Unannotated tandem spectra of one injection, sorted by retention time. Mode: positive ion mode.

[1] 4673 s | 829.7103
# strong, >25%
184.0032, 689.6351, 812.7377
# weak, <25%
185.0620, 647.6191, 690.7041, 770.6881, 771.5692, 772.6503, 813.7285

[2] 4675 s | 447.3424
# strong, >25%
141.0816, 289.0675, 307.1563
# weak, <25%
85.1209, 99.1292, 149.0493, 287.7067, 289.6898, 429.2912

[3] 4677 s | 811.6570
# strong, >25%
184.0070
# weak, <25%
185.0250, 538.5594, 628.4893, 670.6582, 751.7826, 752.6117, 753.6252, 793.6486, 794.5669

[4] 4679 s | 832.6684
# strong, >25%
183.9873
# weak, <25%
185.0187, 281.0169, 355.0357, 429.3109, 478.3067, 649.5465, 691.7352, 773.3837, 774.5548, 796.8495, 814.6556, 815.5831

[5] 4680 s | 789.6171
# strong, >25%
183.9992
# weak, <25%
184.9794, 186.0256, 648.5707, 649.5696, 730.1963, 731.5874, 746.5154, 747.5327, 771.7913, 772.7318

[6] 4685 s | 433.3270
# strong, >25%
98.9836, 149.0224, 210.9484
# weak, <25%
208.9517, 212.9450, 320.9173, 322.9144, 433.3301

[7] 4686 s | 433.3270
# strong, >25%
85.1108, 127.1289, 141.1152, 275.0681, 289.0417, 293.1554, 320.8340, 322.8699, 415.3655
# weak, <25%
99.1237, 149.0009, 307.1733, 373.1274, 416.2590

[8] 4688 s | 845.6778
# strong, >25%
183.9799
# weak, <25%
185.0142, 186.0096, 548.4094, 786.5400, 827.8149, 828.7052

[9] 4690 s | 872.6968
# strong, >25%
183.9883, 575.5123, 599.5417, 855.7448
# weak, <25%
185.0704, 186.0339, 210.2259, 551.5743, 573.5455, 577.5953, 601.5539, 812.7106, 837.8004, 854.7543

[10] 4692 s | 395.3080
# strong, >25%
377.3288, 378.2829
# weak, <25%
151.1964, 209.1207, 283.1988, 335.1136, 336.0238, 337.1178, 339.1249, 340.3531, 349.3157, 351.3594, 353.1669, 359.3003

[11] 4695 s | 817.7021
# strong, >25%
183.9517
# weak, <25%
184.8974, 185.9212, 799.6437, 800.5652

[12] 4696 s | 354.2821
# strong, >25%
103.0416, 175.0134, 337.1536
# weak, <25%
336.3465

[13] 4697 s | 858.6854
# strong, >25%
184.0037
# weak, <25%
184.7950, 196.1794, 504.4371, 594.5052, 601.7195, 602.5743, 717.6755, 784.6233, 799.2064, 800.6309, 839.9760, 840.7904, 841.7635

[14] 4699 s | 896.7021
# strong, >25%
184.0280, 599.5447, 879.7527
# weak, <25%
551.6292, 575.5109, 577.4509, 597.6022, 601.6038, 623.6254, 837.7988, 838.8588, 861.8685, 878.7100, 880.5586

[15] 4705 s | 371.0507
# strong, >25%
195.0735, 259.2087, 328.9498, 353.1695, 355.0044
# weak, <25%
129.0641, 161.0603, 241.1967, 243.2195, 244.1889, 258.2405, 295.0370, 311.1133, 354.2474

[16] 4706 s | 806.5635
# strong, >25%
184.0183, 682.6335, 747.5565, 748.5697
# weak, <25%
390.3922, 392.3018, 420.2903, 623.5934, 665.6251, 683.7053, 734.5599, 749.6775, 788.4713, 789.5909

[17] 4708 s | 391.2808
# strong, >25%
113.0734, 149.0085, 279.1117
# weak, <25%
166.9866, 260.9359, 277.2605, 294.2894, 331.2513, 334.3062, 355.3211, 373.3091, 374.2178

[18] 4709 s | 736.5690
# strong, >25%
184.0721
# weak, <25%
185.0757, 186.0764, 736.5631

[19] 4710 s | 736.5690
# strong, >25%
183.9903, 185.0802
# weak, <25%
185.9592, 606.2355, 612.5087, 663.3660, 676.3976, 701.6627, 718.6631, 719.5706

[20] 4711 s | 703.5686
# strong, >25%
184.0089
# weak, <25%
339.3687, 340.2633, 364.3198, 365.2496, 390.4053, 643.5974, 645.5556, 685.5753, 686.6457

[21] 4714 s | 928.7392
# strong, >25%
601.5778, 629.6335, 870.8086, 911.0092, 911.8776
# weak, <25%
579.5027, 627.5737, 628.9724, 631.6727, 782.8046, 868.5554, 869.7076, 894.1277, 910.3004

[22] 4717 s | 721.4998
# strong, >25%
183.9581, 661.3998, 663.5173, 703.4323
# weak, <25%
185.1462, 299.3744, 537.4153, 580.5626, 591.4591, 597.5988, 645.4193, 686.3636, 704.5392, 710.0038

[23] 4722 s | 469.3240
# strong, >25%
451.2297, 452.3286
# weak, <25%
171.0362, 213.1786, 329.1682, 330.2297, 357.3111, 409.3120, 410.2585, 411.2229, 412.2549, 433.3920, 434.2118, 460.8406

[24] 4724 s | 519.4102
# strong, >25%
443.3871, 459.2491, 501.3729, 502.4347
# weak, <25%
253.1088, 295.1272, 313.0175, 335.3238, 445.4630, 460.1736, 461.4019, 462.4709, 473.4987, 503.2224

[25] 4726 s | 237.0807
# strong, >25%
116.9672, 117.9704, 195.0344, 196.0376
# weak, <25%
94.9778, 110.9410, 121.1180, 134.9776, 148.0396, 178.1214

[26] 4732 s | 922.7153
# strong, >25%
577.4647, 623.5479, 625.5314, 649.6355, 837.7009, 904.9167, 905.7731
# weak, <25%
311.2045, 575.5457, 601.5814, 607.5379, 863.7130, 878.1512, 887.5845

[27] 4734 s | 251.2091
# strong, >25%
139.1149, 154.1174, 179.1831, 191.1370, 194.1169, 233.1672, 234.2340
# weak, <25%
124.0987, 138.1079, 153.1888, 180.2274, 192.1342, 193.2241, 215.2559

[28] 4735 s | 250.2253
# strong, >25%
138.0619, 153.0853, 178.0993, 179.0911, 190.1159, 193.1696
# weak, <25%
111.1257, 138.8554, 140.1673, 191.1771, 194.0321, 208.0460, 232.1956, 233.1201

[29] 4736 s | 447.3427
# strong, >25%
141.0283, 289.0618, 307.1396
# weak, <25%
85.0893, 99.0960, 148.9996, 288.2888, 289.6801, 429.3192, 431.0114

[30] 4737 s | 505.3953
# strong, >25%
445.3321, 487.3821, 488.2586
# weak, <25%
113.0372, 309.0573, 342.8621, 411.2694, 429.2956, 447.2080, 459.3361, 469.3163, 473.2657, 474.0189, 496.9881

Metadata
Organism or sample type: Mus musculus
Material: lung
Method: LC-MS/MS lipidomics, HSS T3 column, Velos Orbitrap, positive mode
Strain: C57BL/6J
Study: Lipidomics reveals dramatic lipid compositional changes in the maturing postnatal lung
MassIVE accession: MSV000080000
